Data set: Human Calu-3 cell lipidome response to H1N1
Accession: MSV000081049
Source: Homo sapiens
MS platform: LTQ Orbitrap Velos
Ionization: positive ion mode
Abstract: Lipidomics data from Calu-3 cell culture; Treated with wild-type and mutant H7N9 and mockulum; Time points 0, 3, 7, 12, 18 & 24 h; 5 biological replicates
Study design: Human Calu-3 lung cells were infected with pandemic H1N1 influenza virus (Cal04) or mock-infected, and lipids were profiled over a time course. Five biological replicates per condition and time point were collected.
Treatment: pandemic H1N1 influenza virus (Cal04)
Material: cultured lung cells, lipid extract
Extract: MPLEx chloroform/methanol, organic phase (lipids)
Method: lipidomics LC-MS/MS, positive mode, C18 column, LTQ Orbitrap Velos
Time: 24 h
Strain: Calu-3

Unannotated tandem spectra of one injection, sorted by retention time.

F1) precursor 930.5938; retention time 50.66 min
strong (>30%): 872.6289 912.7428 911.7789 913.7930
medium (5-30%): 915.4453 909.3229 800.7183 767.6718 390.1331 632.4236 896.1428 628.3832 665.3949 854.4810 881.6407 899.8369 894.5752 797.1593 896.7667 322.2156 399.1157 671.2250 870.9458 869.5853 768.3228 729.5604 688.5554 725.8729

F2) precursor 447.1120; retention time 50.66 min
strong (>30%): 361.0212 343.0109
medium (5-30%): 149.0426 359.0231 149.0210 431.0800 360.0233 341.0152 151.0394 342.0129 167.0520
weak (<5%): 225.0402 326.9793 169.0490 229.8378 404.9873 223.0609 197.1301 292.2951 362.2484 438.6505 390.7890

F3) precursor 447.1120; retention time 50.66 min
strong (>30%): 431.0933
medium (5-30%): 289.1595 141.1212
weak (<5%): 307.2573 343.0709

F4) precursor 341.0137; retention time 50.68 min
strong (>30%): 324.9330
medium (5-30%): 326.0850 285.2576
weak (<5%): 322.2510 267.2410

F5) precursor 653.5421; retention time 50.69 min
strong (>30%): 653.5402 95.0843 131.0838 109.0998 91.0531 119.0839 93.0687 105.0685
medium (5-30%): 117.0683 97.1000 145.0991 367.3155 121.0995 133.0994 159.1145 123.1152 107.0841 201.1611 135.1148 147.1147 173.1302 129.0681 111.1153 137.1307 143.0836 267.2648 161.1299 171.1148

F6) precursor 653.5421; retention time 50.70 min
strong (>30%): 367.3023 341.4105 369.2459
medium (5-30%): 185.1227 313.2700 269.2364 171.0233 267.2725 213.1533 201.2190 325.2917 197.1269 227.0895 351.3607 161.1589 145.1104 159.0799 140.9695 241.1833 143.0426 273.1443 215.1320 342.3477 295.2813 211.1722 173.0727 199.0575 245.2199

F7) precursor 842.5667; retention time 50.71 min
strong (>30%): 824.7001 659.4670 530.3502 642.4343 798.6281 783.6123 258.2150 744.3744
medium (5-30%): 184.0913 368.2328 810.4681 662.6318 807.7152 797.9208 576.6315 786.5503 787.5184 711.7141 529.0357 657.1080

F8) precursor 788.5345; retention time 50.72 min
strong (>30%): 184.0418 770.8059
medium (5-30%): 550.4899 603.7162 186.0584 745.6342 184.7809 505.2775 588.4728 771.6392 594.4390
weak (<5%): 729.7002 469.2229

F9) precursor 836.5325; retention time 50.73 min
strong (>30%): 184.0706 651.5242
medium (5-30%): 341.3003 95.0843 105.0685 109.0996 91.0530 145.0992 93.0689 385.2687
weak (<5%): 117.0683 398.2595 354.2910 159.1131 131.0838 119.0847 121.0998 133.0985 97.0991 540.2626 161.1279 275.9057 284.2086 107.0843 446.4556 106.8699 165.0209 107.9218

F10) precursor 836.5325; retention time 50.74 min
strong (>30%): 818.7900 776.6738
medium (5-30%): 677.7791 522.1779 651.5277 251.2919 820.5238 184.1195

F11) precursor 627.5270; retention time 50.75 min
strong (>30%): 341.3004 627.5247 95.0844
medium (5-30%): 119.0840 109.0997 91.0530 203.1766 105.0685 133.0993 93.0687 97.0999 121.0995 107.0842 395.3110 131.0838 123.1152 147.1148 117.0684 267.2641 111.1151 161.1302 171.1142 145.0993
weak (<5%): 143.0838 269.2224 159.1143 157.0983 97.0635

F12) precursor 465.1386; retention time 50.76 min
strong (>30%): 362.0211 344.0106 361.0200 432.0813 343.0104
medium (5-30%): 360.0255 149.0424 342.0154 341.0003 151.0391 398.7834 325.0129 280.9082 250.9836 352.1623 216.0812 408.8441 286.9917 353.8450 97.1086 212.1736 114.8862

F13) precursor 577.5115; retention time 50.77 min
strong (>30%): 577.5112 95.0844 109.0998
medium (5-30%): 97.1000 135.1150 121.0996 123.1153 265.2491 111.1155 149.1304 137.1306 239.2336 107.0841 247.2387 93.0687 237.2175
weak (<5%): 219.2072 151.1461 163.1460 165.1616 267.2646 125.1309 153.1254 139.1100 221.2230 111.0793 177.1612 340.9990

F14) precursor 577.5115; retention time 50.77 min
strong (>30%): 265.1949 239.1986 237.1504 503.5933
medium (5-30%): 267.2117 247.2620 341.2912 321.2856 135.0520 151.0789 240.1175 123.0092 149.1272 293.2298 297.2101 219.1049 313.3450 137.1618 121.0648 238.1933 163.1764 521.6161 266.2139 165.0890
weak (<5%): 153.0596 559.3319 343.4114 263.2359

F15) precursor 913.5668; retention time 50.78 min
strong (>30%): 369.2735 184.0704 283.0149 653.5405 341.3006 313.2479
medium (5-30%): 295.2378 284.0186 285.0173 631.5438 159.1135 387.2861 185.0738 224.0237 885.6866 910.8919 266.2995 117.9515

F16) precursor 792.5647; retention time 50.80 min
strong (>30%): 184.0647
medium (5-30%): 524.3941 660.8807 611.7670 487.2683 734.4425
weak (<5%): 609.5911 658.6239 630.6837 612.7604

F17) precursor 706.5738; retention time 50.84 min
strong (>30%): 184.0708
medium (5-30%): 185.0744 186.0750
weak (<5%): 187.0787 124.9982

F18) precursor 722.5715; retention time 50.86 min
strong (>30%): 184.1470
medium (5-30%): 705.5851 185.0180 704.6399 640.3007 455.3537 691.7999 678.7141 703.6044 662.4437 307.1291 693.1656 462.3480
weak (<5%): 588.1962 511.5057 663.3851 373.2100

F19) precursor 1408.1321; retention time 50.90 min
strong (>30%): 704.5862 703.6078 887.6576 886.6949
medium (5-30%): 705.5984 888.6562
weak (<5%): 718.6212 717.6417 686.6300 685.5924

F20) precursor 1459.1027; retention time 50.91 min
strong (>30%): 939.6271 756.5937 703.5814
medium (5-30%): 770.6583
weak (<5%): 717.6185 757.2967

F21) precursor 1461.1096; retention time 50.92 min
strong (>30%): 940.6772 757.6380 939.6780 756.6460 704.6489 703.6212
medium (5-30%): 941.6569 758.6135 705.6359 771.6342 770.7216
weak (<5%): 718.7639 1401.2346 717.7805

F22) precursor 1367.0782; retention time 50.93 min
strong (>30%): 664.5791 847.6193 703.6118
medium (5-30%): 678.5999 886.6810 846.9954
weak (<5%): 717.6219 663.7822 788.6918 685.5728

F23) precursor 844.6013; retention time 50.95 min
strong (>30%): 264.2649 265.2684
medium (5-30%): 282.2751 252.2652 521.5040 283.2787 505.5106 253.2686 503.4942
weak (<5%): 520.5015 491.4944 504.5067 256.2603

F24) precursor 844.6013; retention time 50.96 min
strong (>30%): 521.5603 503.5205 264.2249 520.5577 502.5423 265.2296
medium (5-30%): 505.5682 683.6694 504.5060
weak (<5%): 491.5338 682.6815 490.5325 256.2639

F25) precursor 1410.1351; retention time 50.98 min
strong (>30%): 705.6311 706.6211 704.6282 889.6484 888.6528 890.7122 703.6337
medium (5-30%): 887.6853 707.6670 886.6616
weak (<5%): 719.7145 718.6525 687.8136 686.6624 1392.0947 808.5039

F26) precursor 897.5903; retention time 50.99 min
strong (>30%): 637.5766 283.0401
medium (5-30%): 863.7889 838.8369 290.7083 619.3026 184.0612 615.5833 811.3558 491.6623 529.2584 837.7759 622.4626
weak (<5%): 879.7009 866.2729 618.6313 586.2385 431.4634 614.8256 702.7866 820.2649 203.0514

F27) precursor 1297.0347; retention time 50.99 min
strong (>30%): 184.0706 104.1057
medium (5-30%): 594.4771
weak (<5%): 124.9981

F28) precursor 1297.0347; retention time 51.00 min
strong (>30%): 594.4901 703.6373 777.5591 806.6870
medium (5-30%): 608.5448 576.4935
weak (<5%): 595.4942 718.6288 778.3336

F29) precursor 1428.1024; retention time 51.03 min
strong (>30%): 666.4740 542.4832
medium (5-30%): 725.5467 146.9798
weak (<5%): 198.0866 520.5027

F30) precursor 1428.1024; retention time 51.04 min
strong (>30%): 725.5664 666.5116
medium (5-30%): 542.4966
weak (<5%): 726.4645

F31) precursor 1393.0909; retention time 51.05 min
strong (>30%): 690.5956 873.6776 703.5964
medium (5-30%): 704.6224 872.7152 689.7318
weak (<5%): 717.5868 886.7732 688.5112 685.6785 871.5992

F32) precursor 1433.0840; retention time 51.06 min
strong (>30%): 913.6287 730.6138 703.6372
medium (5-30%): 744.6577
weak (<5%): 728.5865 727.6144 729.7838 717.6520 726.6073 685.8040

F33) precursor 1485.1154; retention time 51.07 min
strong (>30%): 965.6600 782.6243 703.6213
medium (5-30%): 964.7113 781.7265 780.5842 963.6478 796.6462 704.6547
weak (<5%): 717.6001 966.5385 886.7426

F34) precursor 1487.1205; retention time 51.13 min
strong (>30%): 966.6653 783.6078 965.6444 782.5930 704.6029 703.6317
medium (5-30%): 967.6600 784.5960 705.6169 797.6390 796.6265
weak (<5%): 718.6183 798.6565 887.6926 886.7078

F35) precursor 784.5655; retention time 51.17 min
strong (>30%): 184.0149
medium (5-30%): 185.0262 186.0895
weak (<5%): 686.5654 725.6935 766.6345 522.4878 565.4830 599.5824

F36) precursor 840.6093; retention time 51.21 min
strong (>30%): 655.6265 184.0575 823.7839 781.6074 822.7020 627.6670
medium (5-30%): 653.7821 782.7350 699.8766 766.7051 677.5438 818.6895 609.9479 544.0542 628.6683 527.5232 639.3488 395.2454 244.1938 697.6487 515.3893 512.5795 753.6862 785.5741
weak (<5%): 827.1995 497.3306 186.0535 334.2947

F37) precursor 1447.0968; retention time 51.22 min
strong (>30%): 927.6577 744.6176 703.5924
medium (5-30%): 758.7471 664.5967
weak (<5%): 1388.1027 886.8368 743.7127 783.7806 745.3705 691.6357 757.7644 829.8793 685.6512 717.7628

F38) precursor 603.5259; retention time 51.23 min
strong (>30%): 603.5259 95.0844 341.3006 109.0998
medium (5-30%): 123.1153 121.0996 97.1000 135.1150 265.2489 111.1154 137.1306 107.0842 313.2699 93.0687 161.1303 149.1303 97.0636 247.2385 163.1460 133.0995 119.0841 267.2653 395.3107 245.2234 175.1460 165.1615
weak (<5%): 147.1147 151.1465

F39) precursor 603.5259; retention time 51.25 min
strong (>30%): 341.2741 265.2191
medium (5-30%): 313.2438 529.5996 321.2677 247.2146 339.2964
weak (<5%): 263.1887 319.3212 245.2292 163.1684 547.6647 135.0607

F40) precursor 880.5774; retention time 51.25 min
strong (>30%): 821.8698 820.5768
medium (5-30%): 522.7425 512.3781 862.6630 184.0708 502.3454 600.6104 543.5835 823.5989 861.7006 793.5259 638.8232 557.4200 309.3865 567.6512 762.5967
weak (<5%): 822.7410 818.6888

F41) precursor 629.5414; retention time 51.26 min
strong (>30%): 95.0843 629.5406 109.0997 121.0995 135.1149 97.0999 339.2845 123.1151
medium (5-30%): 93.0687 107.0841 149.1303 265.2487 111.1153 137.1306 133.0992 119.0838 163.1456 161.1304 91.0530 97.0636 147.1147 247.2386 291.2644 151.1455 105.0684 273.2537 177.1613 175.1451

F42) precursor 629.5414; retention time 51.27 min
strong (>30%): 339.2854
medium (5-30%): 341.2742 342.3481 291.2223 265.1831 273.2442 347.2722 343.3455 345.3118 555.5714
weak (<5%): 161.1412 393.4279 373.3227 163.0485 149.1895 144.9894 321.3960

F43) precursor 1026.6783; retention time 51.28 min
strong (>30%): 522.5159 284.2905
medium (5-30%): 266.2802 256.2599 302.3001 504.5054
weak (<5%): 114.0430 441.1295 976.0851 388.8205 243.9840 928.9435 634.7199 155.1785 305.7538 602.8774 313.1794 95.0850 350.3439 158.8498

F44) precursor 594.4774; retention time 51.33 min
strong (>30%): 104.1057 594.4771
medium (5-30%): 184.0706
weak (<5%): 124.9981

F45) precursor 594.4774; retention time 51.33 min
strong (>30%): 535.5695 576.7225 280.1554 421.6849 577.5496 266.1669
medium (5-30%): 550.5060 184.0440 443.4726 519.5876 393.7545 264.2084 369.2248 566.2986 140.0490 323.2812 297.2634 251.1992

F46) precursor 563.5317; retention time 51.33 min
strong (>30%): 563.5320 97.1000 95.0845 265.2486 111.1157
medium (5-30%): 109.0996 323.2903 135.1149 121.0995 123.1153 99.1159 247.2380 137.1306 151.1468 113.1310 231.7831 378.2703
weak (<5%): 322.7857 441.3027

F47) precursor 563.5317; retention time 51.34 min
strong (>30%): 281.1861
medium (5-30%): 263.3124 225.1884 321.3633 307.2838 141.1359 127.1346 169.1905 545.3972 137.1145 339.3105 223.2002 536.2865 289.3372 503.5503 507.3005
weak (<5%): 123.1324 193.1698 557.8445 165.1357 546.6017 177.1739 149.1288 221.2613 290.7083 151.1861 445.4265 179.2047

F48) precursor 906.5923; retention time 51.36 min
strong (>30%): 846.5415 848.6593 888.7131
medium (5-30%): 889.4445 502.4035 429.2300 575.3331 830.8572 847.9943 341.1456 464.0988 518.2805 319.2567 809.4005 248.9426 769.7544 326.9962 626.1635 465.5627 660.8846 636.7118 849.2621 221.0260 388.1535
weak (<5%): 308.3459 530.5710 206.9135 466.7152

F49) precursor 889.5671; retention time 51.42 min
strong (>30%): 629.6317 830.5879 871.7285 700.7338 759.7532 574.4349
medium (5-30%): 341.4146 315.3183 563.8757 235.2691 765.6251 699.4301 774.6851 193.0184 644.7714 810.7722 745.0073 529.3939 687.5876 403.4930 615.7388 706.7896 532.3955 704.8870 623.5524 686.8772 274.3108
weak (<5%): 717.6464

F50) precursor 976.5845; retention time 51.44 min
strong (>30%): 958.8239 745.8600 792.7277 658.5869 878.6819 270.9657
medium (5-30%): 378.0056 498.2574 399.0385 960.0286 918.0415

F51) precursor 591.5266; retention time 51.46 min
strong (>30%): 591.5255 95.0844 109.0998 97.1000
medium (5-30%): 121.0996 135.1149 123.1152 111.1155 149.1303 137.1306 265.2489 107.0842 93.0687 251.2333 151.1461 247.2389 253.2484
weak (<5%): 153.1256 163.1458 165.1614 233.2228 125.1308 133.0839 267.2636 111.0793 104.1056 177.1615 125.0942
